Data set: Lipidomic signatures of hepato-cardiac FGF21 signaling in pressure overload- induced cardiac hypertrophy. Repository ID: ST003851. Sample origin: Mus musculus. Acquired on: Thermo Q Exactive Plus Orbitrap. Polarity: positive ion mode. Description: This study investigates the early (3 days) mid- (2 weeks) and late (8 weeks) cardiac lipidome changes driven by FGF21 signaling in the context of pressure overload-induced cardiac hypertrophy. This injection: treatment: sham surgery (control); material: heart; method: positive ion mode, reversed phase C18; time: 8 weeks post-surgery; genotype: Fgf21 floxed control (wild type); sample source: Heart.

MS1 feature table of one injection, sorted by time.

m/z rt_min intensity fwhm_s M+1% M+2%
972.8026 15.45 2.6e6 11 78 -
922.7871 15.54 1.1e7 5 61 -
948.8016 15.54 9.8e6 9 60 -
964.8336 15.54 3.5e6 18 - -
990.8492 15.54 3.2e6 18 - -
846.7557 15.60 9.5e6 7 - -
236.1867 15.60 1.4e6 182 - -
836.5955 15.60 1.4e6 359 - -
228.1787 15.60 1.0e6 269 - -
162.1123 15.63 1.3e6 34 - -
872.7714 15.66 8.5e7 7 60 -
204.1578 15.66 1.2e7 360 - -
235.1917 15.66 5.2e6 9 14 -
221.1762 15.66 4.8e6 165 - -
186.1239 15.66 4.2e6 57 - -
264.2182 15.66 4.2e6 21 - -
229.1741 15.66 2.2e6 214 - -
484.3849 15.66 2.1e6 359 - -
440.3586 15.66 1.7e6 315 - -
207.1606 15.66 1.4e6 290 - -
261.1235 15.66 1.3e6 359 - -
800.7253 15.66 1.2e6 70 - -
224.1838 15.66 1.1e6 261 - -
209.1844 15.66 1.0e6 221 - -
1022.8745 15.69 1.9e6 18 - -
924.8020 15.72 5.2e6 18 65 -
974.8184 15.72 1.9e6 11 - -
966.8499 15.72 1.4e6 9 - -
235.1918 15.81 4.0e6 9 - -
950.8181 15.81 2.9e6 7 - -
162.1126 15.81 1.5e6 59 - -
874.7875 15.90 5.8e7 5 - -
900.8030 15.93 5.3e7 7 61 -
264.2182 15.93 3.8e6 16 - -
660.4902 15.93 2.7e6 359 - -
202.1189 15.93 1.3e6 64 - -
177.1238 16.14 2.6e6 150 - -
264.2182 16.17 3.7e6 16 - -
792.5694 16.17 1.7e6 361 - -
235.1918 16.61 4.3e6 12 - -
264.2183 16.70 3.4e6 48 - -
203.1183 17.18 1.1e6 350 - -
221.1762 17.47 3.9e6 25 - -
162.1127 17.53 1.7e6 55 - -
168.1022 17.53 1.2e6 359 - -
213.1236 17.53 1.1e6 196 - -
264.2183 17.56 3.2e6 25 - -
162.1126 17.71 1.5e6 11 - -
162.1123 17.80 1.5e6 11 - -
235.1919 17.86 5.0e6 78 - -
177.1467 17.95 2.7e6 360 - -
162.1125 18.01 1.6e6 21 - -
160.0759 18.04 1.3e6 359 - -
222.1678 18.04 1.3e6 9 - -
283.1653 18.24 1.2e6 357 - -
242.2114 18.27 1.3e6 359 - -
244.1908 18.30 6.0e6 360 15 -
236.1866 18.36 1.2e6 59 - -
162.1125 18.39 1.4e6 20 - -
272.2220 18.45 2.8e6 374 - -
277.2275 18.48 1.8e6 365 - -
162.1125 18.48 1.6e6 18 - -
187.1524 18.48 1.4e6 446 - -
259.2098 18.48 1.4e6 359 - -
296.2332 18.48 1.4e6 336 - -
174.1128 18.51 4.7e6 360 - -
347.2919 18.51 3.6e6 298 24 -
215.1837 18.51 1.5e6 366 - -
216.1597 18.54 1.5e6 357 - -
239.1947 18.60 2.0e6 354 - -
222.1679 18.60 1.3e6 11 - -
557.3992 18.63 2.1e6 222 - -
163.1312 18.63 1.4e6 318 - -
176.0709 18.63 1.1e6 359 - -
283.2016 18.63 1.0e6 192 - -
263.2119 18.66 4.8e6 364 - -
159.1044 18.66 1.5e6 316 - -
571.4149 18.66 1.1e6 206 - -
251.1391 18.66 1.0e6 350 - -
257.1860 18.69 3.3e6 360 - -
297.1809 18.69 1.9e6 357 - -
281.2223 18.69 1.0e6 178 - -
292.2495 18.72 4.0e7 281 - -
292.2133 18.72 9.6e6 363 - -
221.1762 18.72 4.4e6 75 - -
252.1231 18.72 3.7e6 361 - -
296.2220 18.72 2.7e6 344 - -
156.1025 18.72 1.9e6 349 - -
267.2067 18.72 1.6e6 321 - -
198.1855 18.72 1.4e6 459 - -
271.2017 18.72 1.2e6 353 - -
617.4674 18.72 1.0e6 355 - -
224.1759 18.75 2.7e7 356 - -
306.2652 18.75 1.4e7 320 19 -
206.1542 18.75 4.2e6 360 - -
195.1131 18.75 2.1e6 371 - -
320.2809 18.75 1.3e6 316 - -
222.1496 18.75 1.1e6 639 - -
332.2809 18.78 3.4e6 294 - -
176.1437 18.81 2.1e7 358 - -
